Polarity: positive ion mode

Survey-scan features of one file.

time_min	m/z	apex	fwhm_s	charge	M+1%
14.48	685.065	2.3e1	5	-	-
14.48	731.386	2.3e1	4	-	-
14.48	300.962	2.1e1	5	-	-
14.48	508.456	2.0e1	7	-	-
14.48	528.308	1.7e1	4	-	-
14.48	510.477	1.7e1	6	-	-
14.48	1045.385	1.5e1	6	-	-
14.49	527.201	2.9e1	10	-	-
14.49	1020.374	2.2e1	5	-	-
14.49	521.203	2.2e1	3	-	-
14.49	580.159	2.2e1	7	-	-
14.49	1506.617	1.6e1	7	-	-
14.49	478.423	1.6e1	4	-	-
14.49	507.450	1.5e1	4	-	-
14.49	352.310	5.9e1	5	-	-
14.49	145.960	2.0e1	8	-	-
14.49	518.444	1.4e1	4	-	-
14.50	433.214	4.4e1	6	-	-
14.50	182.965	4.1e1	13	-	-
14.50	186.973	3.2e1	6	-	-
14.50	686.078	1.8e1	7	-	-
14.51	988.457	5.0e1	5	-	-
14.51	968.461	3.4e1	6	-	-
14.51	304.969	2.4e1	11	-	-
14.51	949.445	1.7e1	3	-	-
14.51	610.595	1.6e1	3	-	-
14.51	927.173	1.5e1	4	-	-
14.52	304.962	2.5e1	13	-	-
14.52	391.201	2.2e1	4	-	-
14.52	552.512	2.1e1	5	-	-
14.52	706.410	2.0e1	5	-	-
14.52	580.538	1.5e1	5	-	-
14.53	141.989	3.4e1	5	-	-
14.53	641.084	3.0e1	5	-	-
14.53	112.525	2.6e1	4	-	-
14.53	723.409	2.0e1	4	-	-
14.53	659.348	1.7e1	3	-	-
14.53	618.552	1.5e1	5	-	-
14.54	302.969	5.6e1	13	-	-
14.54	542.165	5.2e1	6	-	-
14.54	758.460	3.0e1	5	-	-
14.54	639.372	1.4e1	6	-	-
14.54	989.467	4.2e1	8	-	-
14.54	542.153	4.1e1	5	-	-
14.54	417.218	3.2e1	5	-	-
14.54	243.877	3.1e1	6	-	-
14.54	602.521	1.5e1	5	-	-
14.54	538.654	1.5e1	4	-	-
14.54	540.505	1.4e1	2	-	-
14.55	620.580	1.9e1	6	-	-
14.56	449.239	7.6e1	16	-	-
14.56	270.591	4.5e1	4	-	-
14.56	543.171	3.4e1	4	-	-
14.56	482.452	1.9e1	2	-	-
14.56	313.898	1.7e1	8	-	-
14.56	338.329	1.6e1	7	-	-
14.57	511.707	1.8e1	4	-	-
14.57	492.420	1.4e1	2	-	-
14.58	711.122	1.9e1	7	-	-
14.59	536.157	3.7e1	5	-	-
14.59	536.482	1.8e1	2	-	-
14.59	113.972	1.6e1	5	-	-
14.60	632.566	1.7e1	4	-	-
14.60	506.226	6.5e1	7	-	-
14.60	641.073	2.4e1	4	-	-
14.60	562.498	1.5e1	4	-	-
14.61	482.443	1.6e1	7	-	-
14.61	158.965	1.5e1	5	-	-
14.62	449.246	6.8e1	5	1	44
14.62	594.561	1.9e1	7	-	-
14.62	513.193	1.7e1	4	-	-
14.63	485.269	5.6e1	5	-	-
14.63	321.178	1.5e1	3	-	-
14.64	506.233	6.1e1	4	-	-
14.64	352.309	4.1e1	3	-	-
14.64	582.555	1.7e1	4	-	-
14.65	141.984	4.7e1	8	-	-
14.65	417.226	2.7e1	9	-	-
14.65	668.305	4.9e1	4	-	-
14.65	542.169	3.8e1	7	-	-
14.65	388.618	2.4e1	4	-	-
14.65	578.531	1.8e1	4	-	-
14.65	991.434	1.6e1	6	-	-
14.66	724.325	8.0e1	4	-	-
14.66	636.256	7.4e1	3	-	-
14.66	367.612	6.3e1	4	-	-
14.66	618.386	5.2e1	8	-	-
14.66	639.366	4.7e1	5	-	-
14.66	291.611	2.9e1	4	-	-
14.66	537.167	2.6e1	6	-	-
14.66	270.592	2.1e1	6	-	-
14.66	552.509	1.6e1	4	-	-
14.66	509.242	1.5e1	6	-	-
14.67	732.379	7.9e1	7	-	-
14.67	388.123	5.3e1	3	-	-
14.67	633.375	5.2e1	8	-	-
14.67	656.346	3.4e1	3	-	-
14.67	223.984	2.2e1	8	-	-
14.67	722.329	1.8e1	5	-	-
14.68	646.587	1.7e1	5	-	-
14.69	726.424	5.4e1	9	1	45
14.69	145.955	2.3e1	4	-	-
14.69	508.460	2.0e1	6	-	-
14.69	989.460	2.0e1	5	-	-
14.69	538.502	1.6e1	3	-	-
14.69	581.191	1.4e1	4	-	-
14.70	182.962	3.5e1	3	-	-
14.70	101.076	2.7e1	16	-	-
14.70	550.497	2.2e1	3	-	-
14.70	494.450	1.9e1	6	1	47
14.70	534.463	1.7e1	5	-	-
14.71	304.961	3.1e1	7	-	-
14.71	337.269	1.9e1	5	-	-
14.71	649.365	2.7e1	6	-	-
14.71	506.445	2.5e1	8	-	-
14.71	632.376	1.4e1	6	-	-
14.73	508.244	5.9e1	12	-	-
14.73	141.987	4.9e1	7	-	-
14.73	540.509	2.2e1	11	-	-
14.73	300.973	1.6e1	5	-	-
14.74	633.383	2.9e1	4	-	-
14.74	733.373	2.3e1	7	-	-
14.74	574.497	1.6e1	5	-	-
14.74	524.491	1.5e1	3	-	-
14.74	546.462	1.4e1	7	-	-
14.75	110.024	2.4e1	21	-	-
14.75	300.968	2.3e1	7	-	-
14.76	302.970	7.9e1	22	-	-
14.76	543.175	5.8e1	14	-	-
14.76	580.178	2.3e1	7	-	-
14.76	732.394	6.0e1	3	-	-
14.76	497.284	2.7e1	6	-	-
14.76	691.389	2.5e1	3	-	-
14.77	449.245	7.3e1	6	-	-
14.78	520.458	2.6e1	5	-	-
14.78	512.491	2.0e1	3	-	-
14.80	634.586	2.4e1	6	-	-
14.80	592.551	2.1e1	3	-	-
14.80	138.984	1.5e1	3	-	-
14.81	534.467	2.5e1	4	-	-
14.81	510.471	2.3e1	5	-	-
14.81	623.598	1.3e1	3	-	-
14.82	552.512	2.8e1	6	-	-
14.82	969.499	2.8e1	7	-	-
14.82	506.441	2.3e1	6	-	-
14.82	991.486	2.3e1	15	-	-
14.82	566.533	3.1e1	4	-	-
14.82	271.096	2.3e1	5	-	-
14.82	767.386	2.1e1	4	-	-
14.83	494.446	2.7e1	4	-	-
14.83	482.449	2.7e1	8	-	-
14.83	110.027	2.4e1	5	-	-
14.83	550.499	2.2e1	9	-	-
14.83	560.475	2.0e1	6	-	-
14.83	610.552	1.6e1	4	-	-
14.83	470.449	1.4e1	3	-	-
14.84	538.497	3.0e1	3	-	-
14.84	630.552	1.5e1	6	-	-
14.85	449.236	6.6e1	3	-	-
14.85	141.958	2.4e1	5	-	-
14.85	604.542	2.2e1	9	-	-
14.86	186.977	4.5e1	8	-	-
14.86	352.161	3.0e1	3	-	-
14.87	529.212	2.5e1	7	-	-
14.87	304.957	2.4e1	5	-	-
14.87	606.563	2.4e1	8	-	-
14.87	518.440	2.3e1	4	-	-
14.87	535.467	1.5e1	2	-	-
14.87	590.541	2.4e1	3	-	-
14.87	550.508	2.4e1	5	-	-
14.87	244.881	1.5e1	6	-	-
14.88	580.548	2.4e1	7	-	-
14.88	628.550	1.7e1	10	-	-
14.88	533.450	1.6e1	6	-	-
14.89	600.377	5.7e1	7	-	-
14.89	580.182	2.2e1	3	-	-
14.89	117.964	1.8e1	3	-	-
14.90	142.994	2.9e1	7	-	-
14.91	539.171	6.0e1	9	-	-
14.91	536.494	3.7e1	5	-	-
14.91	620.562	3.0e1	7	-	-
14.91	633.383	2.9e1	4	-	-
14.91	641.087	2.8e1	8	-	-
14.91	113.970	2.3e1	3	-	-
14.92	145.956	3.3e1	11	-	-
14.92	315.182	2.4e1	7	-	-
14.92	646.591	2.2e1	5	-	-
14.93	284.907	3.5e1	5	-	-
14.93	223.986	3.1e1	9	-	-
14.93	568.532	2.3e1	3	-	-
14.93	588.515	2.2e1	5	-	-
14.93	609.154	2.0e1	2	-	-
14.93	633.574	1.5e1	5	-	-
14.93	539.163	4.8e1	8	-	-
14.93	649.369	3.0e1	6	-	-
14.93	540.527	2.4e1	4	-	-
14.93	114.020	2.0e1	15	-	-
14.93	512.500	1.7e1	4	-	-
14.94	465.241	4.4e1	4	-	-
14.94	540.181	1.9e1	4	-	-
14.94	567.512	1.5e1	4	-	-
14.95	467.248	6.2e1	6	-	-
14.95	546.469	2.7e1	8	-	-
14.95	634.362	1.7e1	5	-	-
14.96	522.475	3.5e1	8	-	-
14.96	241.877	3.4e1	3	-	-
14.96	561.490	1.5e1	6	-	-
14.97	245.879	3.7e1	7	-	-
14.97	548.493	3.2e1	6	-	-
14.97	608.571	3.2e1	4	-	-
14.97	389.261	1.9e1	4	-	-
14.97	628.522	1.6e1	6	-	-
14.98	429.245	6.7e1	5	-	-
14.98	101.078	4.8e1	13	-	-
14.98	524.482	3.2e1	6	-	-
14.98	689.350	2.9e1	5	-	-
14.98	646.576	2.3e1	6	-	-
14.98	615.369	8.1e1	16	-	-
14.98	505.225	6.4e1	12	-	-
14.98	655.353	5.1e1	6	-	-
14.98	582.551	2.3e1	3	-	-
14.98	673.357	2.1e1	4	-	-
14.98	631.354	1.8e1	6	-	-
14.98	591.534	1.5e1	5	-	-
14.99	615.361	8.3e1	5	-	-
14.99	614.361	7.2e1	4	-	-
14.99	281.238	4.7e1	3	-	-
14.99	566.536	3.6e1	4	-	-
14.99	580.173	2.7e1	4	-	-
14.99	138.985	2.2e1	3	-	-
14.99	748.430	2.1e1	4	-	-
14.99	313.895	1.9e1	6	-	-
14.99	662.613	1.7e1	3	-	-
14.99	672.579	1.7e1	6	-	-
15.00	340.147	5.5e1	5	-	-
15.00	341.148	4.7e1	3	-	-
15.00	829.447	3.7e1	4	-	-
15.00	564.506	3.1e1	5	-	-
15.00	790.477	2.8e1	4	-	-
15.00	642.420	2.7e1	6	-	-
15.00	421.217	2.6e1	5	-	-
15.01	377.309	6.8e1	7	-	-
15.01	640.378	4.8e1	5	-	-
15.01	590.524	3.3e1	3	-	-
15.01	546.477	2.8e1	7	-	-
15.01	650.610	2.4e1	8	-	-
15.01	558.464	2.1e1	17	-	-
15.01	355.176	2.0e1	6	-	-
15.01	492.429	2.0e1	10	-	-
15.02	735.420	4.8e1	8	-	-
15.02	498.470	3.1e1	9	-	-
15.02	269.064	3.1e1	3	-	-
15.02	334.149	2.9e1	5	-	-
15.02	117.966	2.5e1	8	-	-
15.02	574.500	2.3e1	4	-	-
15.03	508.236	6.0e1	3	-	-
15.03	552.512	3.4e1	7	-	-
15.03	482.453	3.0e1	5	-	-
15.03	223.984	5.4e1	6	-	-
15.03	550.494	3.4e1	9	-	-
15.03	554.533	2.2e1	5	-	-
15.03	575.496	2.0e1	4	-	-
15.03	586.504	1.9e1	7	-	-
15.03	595.572	1.8e1	5	-	-
15.03	690.645	1.5e1	3	-	-
15.04	243.880	7.3e1	26	-	-
15.04	496.460	3.2e1	9	-	-
15.04	611.433	2.0e1	4	-	-
15.04	647.589	1.9e1	4	-	-
15.04	538.168	1.8e1	3	-	-
15.04	615.527	1.6e1	7	-	-
15.05	620.214	7.7e1	4	-	-
15.05	536.489	3.9e1	5	-	-
15.05	568.536	2.9e1	4	-	-
15.05	551.509	2.5e1	12	-	-
15.05	480.426	2.4e1	14	-	-
15.05	650.585	2.3e1	5	-	-
15.05	730.480	1.7e1	3	-	-
15.06	643.204	7.1e1	4	-	-
15.06	144.985	5.0e1	13	-	-
15.06	548.480	3.8e1	4	-	-
15.07	145.960	4.3e1	8	-	-
15.07	524.491	3.4e1	5	-	-
15.07	520.455	3.3e1	10	-	-
15.07	314.266	3.0e1	7	-	-
15.07	114.019	2.8e1	6	-	-
15.07	506.438	2.8e1	2	-	-
15.07	602.530	2.5e1	4	-	-
15.07	556.566	1.5e1	9	-	-
15.08	453.767	2.5e1	3	-	-
15.08	715.146	2.1e1	3	-	-
15.08	682.099	1.5e1	4	-	-
15.09	550.503	4.4e1	8	-	-
15.09	529.220	2.3e1	4	-	-
15.09	156.996	2.1e1	4	-	-
15.09	113.524	1.8e1	4	-	-
15.09	291.257	5.0e1	3	-	-
15.09	284.907	3.9e1	4	-	-
15.09	592.544	3.4e1	5	-	-
15.09	618.564	3.1e1	6	-	-
15.09	241.875	2.6e1	4	-	-
15.09	676.625	2.2e1	4	-	-
15.09	660.594	2.1e1	5	-	-
15.10	975.483	4.5e1	6	-	-
15.10	543.167	3.1e1	6	-	-
15.10	630.560	2.7e1	2	-	-
15.10	154.970	1.8e1	5	-	-
15.10	678.634	1.6e1	6	-	-
15.10	354.910	1.5e1	4	-	-
15.11	146.983	2.5e1	5	-	-
15.11	609.570	2.1e1	10	-	-
15.11	270.272	1.7e1	2	-	-
15.12	100.017	6.4e1	40	-	-
15.12	554.402	4.0e1	4	-	-
15.12	465.244	2.2e1	4	-	-
15.12	542.505	1.8e1	3	-	-
15.13	142.991	4.6e1	14	-	-
15.13	245.874	3.6e1	9	-	-
15.13	537.492	2.5e1	10	-	-
15.13	635.604	1.4e1	5	-	-
15.14	101.513	4.8e1	17	-	-
15.14	578.524	4.4e1	8	-	-
15.14	144.988	4.2e1	5	-	-
15.14	114.021	3.1e1	20	-	-
15.14	563.507	2.7e1	5	-	-
15.14	648.591	2.3e1	3	-	-
15.14	521.471	1.7e1	9	-	-
15.14	607.576	1.7e1	6	-	-
15.14	182.967	7.9e1	18	-	-
15.14	606.563	4.5e1	10	-	-
15.14	567.520	2.2e1	8	-	-
15.14	577.529	1.8e1	10	-	-
15.15	576.511	4.1e1	4	-	-
15.15	100.964	2.8e1	9	-	-
15.15	523.471	2.1e1	9	-	-
15.15	449.238	1.9e1	3	-	-
15.16	562.495	4.5e1	8	-	-
15.16	624.590	2.7e1	4	-	-
15.16	658.577	2.1e1	4	-	-
15.16	468.431	1.9e1	4	-	-
15.16	286.902	1.7e1	2	-	-
15.17	115.970	7.2e1	30	-	-
15.17	113.970	4.5e1	23	-	-
15.17	580.540	3.7e1	3	-	-
15.17	520.446	3.1e1	4	-	-
15.17	453.772	2.9e1	5	-	-
15.17	158.971	2.4e1	6	-	-
15.18	550.495	4.9e1	7	-	-
15.18	574.495	3.2e1	9	-	-
15.18	646.584	3.0e1	15	-	-
15.18	146.985	2.8e1	4	-	-
15.18	632.586	2.7e1	6	-	-
15.18	975.499	2.4e1	4	-	-
15.18	256.906	2.3e1	9	-	-
15.18	103.963	1.9e1	18	-	-
15.18	529.229	1.6e1	4	-	-
15.18	514.500	1.5e1	5	-	-
15.19	616.370	6.1e1	13	1	59
15.19	662.617	2.8e1	5	-	-
15.19	413.261	2.1e1	8	-	-
15.19	137.969	2.0e1	18	-	-
15.19	124.966	1.5e1	6	-	-
15.20	538.499	5.3e1	12	1	50
15.20	599.366	4.5e1	5	-	-
15.20	548.485	4.4e1	5	1	53
15.20	142.995	4.1e1	4	-	-
15.20	566.525	3.9e1	6	-	-
15.20	871.430	2.2e1	6	-	-
15.20	534.468	4.3e1	7	-	-
15.20	554.531	3.7e1	4	-	-
15.20	616.545	2.3e1	5	-	-
15.21	524.482	5.0e1	11	-	-
15.21	594.560	4.1e1	11	-	-
15.21	101.015	3.8e1	23	-	-
15.21	562.505	3.8e1	6	-	-
15.21	568.540	3.5e1	4	-	-
15.21	472.322	1.4e1	5	-	-
15.22	243.878	7.7e1	7	1	17
15.22	145.958	5.4e1	4	-	-
15.22	113.525	1.9e1	5	-	-
15.23	594.547	4.2e1	8	-	-
15.23	636.599	3.0e1	4	-	-
15.23	266.113	2.9e1	4	-	-
15.23	630.558	2.9e1	5	-	-
15.23	644.565	2.4e1	11	-	-
15.23	614.521	2.3e1	5	-	-
15.23	659.576	1.5e1	4	-	-
15.24	548.477	4.5e1	6	-	-
15.24	241.882	3.3e1	9	-	-
15.24	660.595	3.0e1	7	-	-
15.24	593.533	3.0e1	4	-	-
15.25	165.992	5.8e1	18	-	-
15.25	799.478	5.4e1	13	1	47
15.25	596.564	3.4e1	3	-	-
15.25	619.549	2.4e1	10	-	-
15.25	550.502	5.1e1	5	-	-
15.25	505.223	4.5e1	4	-	-
15.25	674.614	2.6e1	11	-	-
15.25	605.549	2.5e1	6	-	-
15.25	565.514	2.2e1	8	-	-
